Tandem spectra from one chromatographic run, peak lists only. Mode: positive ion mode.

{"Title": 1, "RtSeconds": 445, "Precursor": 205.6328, "m_z": [98.972,112.992,116.935,123.959,131.000,134.943,144.963,144.991,149.010,167.027], "height": [53,37,43,37,83,46,62,48,100,37]}

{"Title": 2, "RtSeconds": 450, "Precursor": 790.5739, "m_z": [146.985,184.072,185.078,255.166,374.294,411.315,585.514,731.436,731.496,790.573], "height": [13,100,18,12,11,14,12,11,26,33]}

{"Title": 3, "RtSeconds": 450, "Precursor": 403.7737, "m_z": [104.106,122.033,169.042,181.026,240.152,245.116,258.049,343.190,350.251,351.260], "height": [100,54,66,59,68,67,57,77,60,58]}

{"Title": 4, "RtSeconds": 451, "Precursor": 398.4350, "m_z": [121.040,133.098,135.117,149.138,161.028,230.248,245.259,294.870,341.195,398.434], "height": [12,13,15,13,24,15,12,12,13,100]}

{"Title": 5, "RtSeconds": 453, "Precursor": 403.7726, "m_z": [135.003,151.019,232.142,249.086,338.745,343.192,344.197,359.261,401.237,403.775], "height": [27,28,32,31,30,100,29,29,34,34]}

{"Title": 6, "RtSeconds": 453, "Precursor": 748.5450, "m_z": [168.075,184.072,185.075,353.257,385.274,386.278,415.233,433.223,563.537,564.536], "height": [13,100,10,10,13,11,15,12,30,36]}

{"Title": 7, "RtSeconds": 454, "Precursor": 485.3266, "m_z": [197.134,217.099,240.267,256.264,282.124,306.909,313.168,406.802,440.333,468.400], "height": [81,100,100,96,86,93,77,82,91,86]}

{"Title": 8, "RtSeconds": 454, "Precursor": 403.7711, "m_z": [231.140,270.091,286.292,322.900,341.235,343.190,344.199,346.235,350.754,403.771], "height": [84,57,52,59,55,100,75,56,52,76]}

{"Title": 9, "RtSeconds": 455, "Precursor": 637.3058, "m_z": [97.967,129.093,304.256,353.261,393.082,525.182,526.181,581.242,582.241,637.304], "height": [7,8,9,27,19,40,11,100,20,29]}

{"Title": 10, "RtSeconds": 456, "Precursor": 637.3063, "m_z": [259.189,337.017,353.267,393.083,525.184,526.179,581.241,582.244,583.248,637.300], "height": [10,12,10,29,25,11,100,23,18,29]}

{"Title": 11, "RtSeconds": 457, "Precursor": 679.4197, "m_z": [184.070,353.264,354.267,551.794,581.242,582.244,637.297,638.313,677.396,679.420], "height": [35,100,12,6,10,16,7,7,8,41]}

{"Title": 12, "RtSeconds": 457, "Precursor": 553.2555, "m_z": [104.094,184.084,221.029,256.261,331.213,341.179,391.252,429.173,437.237,553.252], "height": [19,20,20,21,27,20,31,19,20,100]}

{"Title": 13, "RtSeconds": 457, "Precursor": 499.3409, "m_z": [166.987,229.121,244.223,262.226,283.267,313.202,332.238,350.277,403.275,455.324], "height": [31,33,48,33,100,31,33,32,35,32]}

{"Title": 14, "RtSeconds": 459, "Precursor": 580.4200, "m_z": [139.115,148.059,249.184,271.158,313.203,341.103,350.229,415.773,578.481,580.416], "height": [8,8,10,9,8,8,9,8,8,100]}

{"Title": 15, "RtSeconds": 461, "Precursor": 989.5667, "m_z": [293.686,306.373,353.263,456.438,481.307,659.286,660.287,661.293,662.297,677.294], "height": [4,4,18,7,4,100,44,11,6,4]}

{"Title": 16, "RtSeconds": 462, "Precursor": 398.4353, "m_z": [147.114,161.032,184.071,199.147,212.246,230.245,267.164,342.982,381.423,398.432], "height": [7,10,5,7,6,10,6,6,5,100]}

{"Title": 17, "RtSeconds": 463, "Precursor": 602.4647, "m_z": [136.124,227.148,252.100,264.068,300.288,301.288,325.275,473.225,527.296,602.460], "height": [17,13,17,16,54,24,14,17,14,100]}

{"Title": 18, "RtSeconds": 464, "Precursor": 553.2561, "m_z": [256.264,259.143,276.119,284.873,333.995,342.139,451.294,467.256,483.312,553.254], "height": [46,17,17,16,16,17,15,16,17,100]}

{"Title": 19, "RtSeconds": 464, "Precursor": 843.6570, "m_z": [184.069,184.092,367.133,380.752,499.155,538.273,635.497,784.579,788.522,843.656], "height": [42,33,35,31,33,33,56,49,36,100]}

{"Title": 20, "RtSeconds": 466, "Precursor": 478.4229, "m_z": [95.101,121.103,182.192,195.098,200.200,201.202,233.067,267.115,430.802,478.417], "height": [23,17,18,18,100,26,17,18,17,40]}

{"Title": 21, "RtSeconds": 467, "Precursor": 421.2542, "m_z": [147.122,171.065,179.131,189.165,192.987,240.917,241.106,245.125,276.900,396.669], "height": [100,74,89,66,79,64,63,63,71,76]}

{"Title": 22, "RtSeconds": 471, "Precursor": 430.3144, "m_z": [145.099,158.965,241.186,261.158,321.209,343.186,371.318,383.330,399.321,421.298], "height": [73,76,74,76,81,74,100,92,81,74]}

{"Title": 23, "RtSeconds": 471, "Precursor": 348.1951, "m_z": [129.999,179.147,184.074,219.175,269.951,283.197,285.939,293.297,321.148,346.239], "height": [26,25,32,100,27,31,28,31,28,29]}

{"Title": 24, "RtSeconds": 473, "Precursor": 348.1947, "m_z": [45.917,219.173,220.175,221.177,227.109,301.898,317.142,335.154,339.151,348.191], "height": [8,100,10,8,14,8,14,30,7,19]}

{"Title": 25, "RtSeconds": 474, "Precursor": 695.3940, "m_z": [88.922,90.060,155.098,184.073,243.210,637.308,659.283,692.320,693.341,695.395], "height": [17,18,17,69,15,54,100,41,23,77]}

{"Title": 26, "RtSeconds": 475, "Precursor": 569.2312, "m_z": [158.969,260.002,313.203,341.102,343.671,464.344,488.375,494.814,567.415,569.232], "height": [31,32,32,37,31,31,33,39,33,100]}

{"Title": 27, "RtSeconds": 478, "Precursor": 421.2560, "m_z": [147.116,148.119,153.060,171.041,174.109,180.964,184.072,274.159,331.220,358.183], "height": [100,30,34,26,27,26,54,35,41,28]}

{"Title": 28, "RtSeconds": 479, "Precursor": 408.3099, "m_z": [178.118,184.069,192.131,204.954,266.170,279.215,311.181,342.143,343.215,373.191], "height": [47,100,39,36,54,37,36,35,41,45]}

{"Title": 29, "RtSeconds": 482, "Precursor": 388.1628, "m_z": [147.116,148.120,161.128,167.996,184.071,341.178,353.714,359.181,365.147,366.158], "height": [100,71,44,32,48,47,36,47,72,39]}

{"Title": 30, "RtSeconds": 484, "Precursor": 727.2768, "m_z": [184.073,279.265,361.273,363.288,364.265,413.258,543.449,584.513,659.289,660.288], "height": [85,20,47,15,30,21,22,27,100,27]}

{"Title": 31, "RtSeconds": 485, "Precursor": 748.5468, "m_z": [112.110,135.114,164.008,184.073,226.070,277.175,506.471,563.534,564.537,746.510], "height": [10,8,17,100,8,10,8,32,13,11]}

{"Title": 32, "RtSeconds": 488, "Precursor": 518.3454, "m_z": [144.176,266.168,297.135,341.171,395.485,439.319,515.389,516.326,516.407,518.352], "height": [35,37,35,41,31,35,58,72,31,100]}

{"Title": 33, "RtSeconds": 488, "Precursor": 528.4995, "m_z": [244.228,272.257,283.264,311.296,343.192,360.196,393.269,464.348,466.456,528.497], "height": [49,52,100,41,41,33,34,32,59,81]}

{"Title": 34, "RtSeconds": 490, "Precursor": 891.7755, "m_z": [184.074,221.176,250.178,406.305,408.307,506.455,506.559,507.454,507.503,508.459], "height": [7,17,16,9,12,100,8,22,10,9]}

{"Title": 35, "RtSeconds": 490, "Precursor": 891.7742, "m_z": [124.050,221.175,250.179,266.174,362.302,408.313,417.230,506.456,507.461,508.558], "height": [8,26,10,22,8,11,8,100,21,8]}

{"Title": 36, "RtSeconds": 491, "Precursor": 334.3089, "m_z": [96.087,98.001,109.103,111.056,135.013,154.052,240.273,295.191,313.201,332.227], "height": [24,23,24,23,30,23,24,26,100,26]}

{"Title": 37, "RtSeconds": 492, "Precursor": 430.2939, "m_z": [97.099,135.086,226.941,262.094,301.218,318.168,319.164,332.731,427.472,430.295], "height": [43,48,44,48,40,62,43,43,53,100]}

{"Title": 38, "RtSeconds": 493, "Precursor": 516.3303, "m_z": [202.122,245.153,248.129,266.136,322.198,341.174,404.205,456.306,457.313,516.326], "height": [18,22,71,40,19,20,41,40,18,100]}

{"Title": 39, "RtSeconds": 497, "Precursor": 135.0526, "m_z": [120.079,121.086,122.084], "height": [100,91,37]}

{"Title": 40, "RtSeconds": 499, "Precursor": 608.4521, "m_z": [263.122,270.150,283.271,359.253,420.804,427.793,430.312,430.817,459.800,608.447], "height": [8,9,8,9,8,7,11,8,12,100]}

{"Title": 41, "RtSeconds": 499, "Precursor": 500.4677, "m_z": [253.127,255.239,269.245,283.261,283.314,311.293,312.299,341.242,359.240,463.296], "height": [14,14,28,100,15,59,20,16,16,14]}

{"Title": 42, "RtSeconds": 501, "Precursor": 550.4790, "m_z": [105.109,107.965,137.147,244.224,368.797,370.720,371.778,492.388,548.468,550.476], "height": [26,26,30,40,32,30,27,36,30,100]}

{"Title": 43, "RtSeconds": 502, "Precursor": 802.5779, "m_z": [184.073,359.246,381.298,397.261,441.293,443.267,444.271,681.528,746.510,802.569], "height": [100,24,42,21,21,99,31,20,19,25]}

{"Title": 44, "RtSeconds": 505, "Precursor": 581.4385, "m_z": [226.103,394.283,401.740,402.276,402.785,403.777,411.286,511.369,533.232,581.440], "height": [57,58,60,75,53,95,52,58,100,97]}

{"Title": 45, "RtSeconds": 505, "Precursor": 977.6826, "m_z": [288.936,378.300,381.296,382.298,619.376,620.375,621.403,674.712,777.519,792.582], "height": [19,15,100,62,96,54,27,18,19,18]}

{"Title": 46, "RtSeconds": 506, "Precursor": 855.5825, "m_z": [147.015,184.074,226.977,466.873,784.935,787.590,787.665,788.596,789.601,791.541], "height": [21,31,21,25,23,100,23,35,43,23]}

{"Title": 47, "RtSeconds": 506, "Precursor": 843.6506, "m_z": [184.073,244.990,432.919,433.299,538.375,546.072,664.798,779.582,841.585,843.655], "height": [100,16,14,15,14,15,15,26,18,39]}

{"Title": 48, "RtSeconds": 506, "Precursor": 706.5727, "m_z": [158.962,180.997,184.075,212.204,226.949,340.189,393.281,395.283,437.071,704.481], "height": [13,10,100,8,12,8,10,9,12,12]}

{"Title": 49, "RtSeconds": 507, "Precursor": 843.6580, "m_z": [125.006,184.072,361.280,451.306,561.419,584.811,784.591,785.591,840.586,843.656], "height": [25,100,23,23,23,27,51,40,30,46]}

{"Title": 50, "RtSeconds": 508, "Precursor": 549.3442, "m_z": [185.108,226.082,298.913,357.201,358.228,377.192,411.291,438.207,547.442,549.339], "height": [68,70,100,74,63,75,61,62,67,62]}

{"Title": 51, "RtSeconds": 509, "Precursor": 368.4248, "m_z": [109.107,123.079,156.917,184.069,223.095,234.116,243.204,269.268,280.047,368.422], "height": [16,14,17,13,16,13,16,15,12,100]}

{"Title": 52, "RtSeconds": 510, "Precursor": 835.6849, "m_z": [114.056,125.129,184.073,185.074,235.127,288.916,374.741,503.274,768.481,769.532], "height": [11,12,100,15,11,11,10,10,39,10]}

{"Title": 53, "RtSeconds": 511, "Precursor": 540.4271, "m_z": [107.080,213.077,243.928,256.257,347.258,371.388,402.401,403.288,483.343,540.423], "height": [45,48,47,56,48,53,57,46,52,100]}

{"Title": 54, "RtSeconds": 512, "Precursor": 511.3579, "m_z": [174.125,255.191,256.262,257.262,283.264,284.265,287.107,362.851,398.437,399.239], "height": [11,13,100,23,80,19,12,11,13,12]}

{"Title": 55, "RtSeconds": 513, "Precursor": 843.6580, "m_z": [184.072,184.102,205.008,244.990,355.936,360.261,660.585,779.574,785.580,841.548], "height": [100,20,25,19,23,16,24,17,26,18]}

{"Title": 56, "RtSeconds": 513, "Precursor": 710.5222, "m_z": [121.099,163.147,184.073,226.953,241.191,258.214,259.203,335.256,339.283,531.461], "height": [17,20,100,15,16,23,16,21,14,23]}

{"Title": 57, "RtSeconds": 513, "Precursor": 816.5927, "m_z": [184.072,195.134,196.072,204.084,305.132,463.303,589.587,630.586,630.853,816.589], "height": [100,12,11,11,17,12,10,11,10,17]}

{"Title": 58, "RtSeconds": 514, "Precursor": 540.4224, "m_z": [225.075,245.184,257.258,284.303,292.895,311.312,432.228,445.389,460.855,540.423], "height": [13,11,11,11,13,12,16,12,12,100]}

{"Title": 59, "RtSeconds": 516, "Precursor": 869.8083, "m_z": [180.037,226.948,242.163,245.131,256.257,359.264,534.485,535.490,733.511,802.566], "height": [7,16,8,7,11,8,100,28,8,7]}

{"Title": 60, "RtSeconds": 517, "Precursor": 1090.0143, "m_z": [512.503,512.589,534.474,564.425,576.367,578.510,579.384,579.515,580.519,787.590], "height": [7,8,7,7,7,100,7,44,14,8]}

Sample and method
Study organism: Bryozoan and Tunicates
Acquired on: maXis
Study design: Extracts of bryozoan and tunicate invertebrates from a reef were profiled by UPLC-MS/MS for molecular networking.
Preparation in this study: Invertebrate extracts analysed by UPLC-MS/MS on a maXis instrument.
Sample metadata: method: UPLC-MS/MS, maXis; material: invertebrate extract (bryozoan or tunicate)
Project: Moorea Reef Invertebrate Interactions UPLC MS/MS
Accession: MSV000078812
